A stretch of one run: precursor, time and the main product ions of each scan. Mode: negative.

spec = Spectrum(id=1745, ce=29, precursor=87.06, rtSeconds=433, peaks=[
    (85.70, 5),
    (86.75, 100)
])

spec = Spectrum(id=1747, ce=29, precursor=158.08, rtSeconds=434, peaks=[
    (96.98, 1),
    (111.19, 1),
    (111.99, 8),
    (113.00, 3),
    (113.90, 1),
    (139.05, 2),
    (158.08, 100)
])

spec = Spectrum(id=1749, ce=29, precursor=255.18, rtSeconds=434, peaks=[
    (125.85, 4),
    (153.14, 4),
    (154.76, 2),
    (172.90, 3),
    (191.88, 4),
    (192.91, 8),
    (195.34, 3),
    (196.82, 2),
    (210.53, 11),
    (211.15, 14),
    (211.87, 3),
    (221.92, 3),
    (226.95, 4),
    (228.87, 3),
    (231.62, 3),
    (233.39, 9),
    (237.08, 34),
    (238.05, 5),
    (240.72, 15),
    (241.73, 20),
    (242.96, 4),
    (255.22, 100)
])

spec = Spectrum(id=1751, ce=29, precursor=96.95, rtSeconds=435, peaks=[
    (52.71, 4),
    (96.72, 100)
])

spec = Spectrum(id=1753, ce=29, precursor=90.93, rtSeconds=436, peaks=[
    (89.93, 7),
    (90.74, 100)
])

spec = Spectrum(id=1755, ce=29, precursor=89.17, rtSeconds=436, peaks=[
    (87.97, 4),
    (88.87, 100)
])

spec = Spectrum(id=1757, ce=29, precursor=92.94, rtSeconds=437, peaks=[
    (60.91, 1),
    (92.79, 100)
])

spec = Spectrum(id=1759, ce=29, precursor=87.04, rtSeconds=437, peaks=[
    (85.72, 4),
    (86.73, 100)
])

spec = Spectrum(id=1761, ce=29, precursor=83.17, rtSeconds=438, peaks=[
    (82.81, 100)
])

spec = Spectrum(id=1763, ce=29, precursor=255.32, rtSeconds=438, peaks=[
    (114.85, 8),
    (171.02, 4),
    (183.00, 3),
    (188.43, 3),
    (193.06, 3),
    (208.80, 2),
    (210.86, 19),
    (212.98, 2),
    (224.73, 1),
    (228.22, 6),
    (230.89, 5),
    (236.64, 14),
    (237.44, 5),
    (238.58, 2),
    (240.74, 5),
    (241.83, 5),
    (242.48, 1),
    (255.37, 100)
])

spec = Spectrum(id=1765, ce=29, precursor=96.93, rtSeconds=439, peaks=[
    (52.82, 3),
    (96.72, 100)
])

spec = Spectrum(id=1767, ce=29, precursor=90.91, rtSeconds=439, peaks=[
    (60.99, 1),
    (88.90, 1),
    (90.82, 100)
])

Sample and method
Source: Nicotiana tabacum
Strain: White Burley
Method: LC-MS negative ion mode, Thermo LTQ
Material: leaf
Title: M-CMV infected Nicotiana tabacum
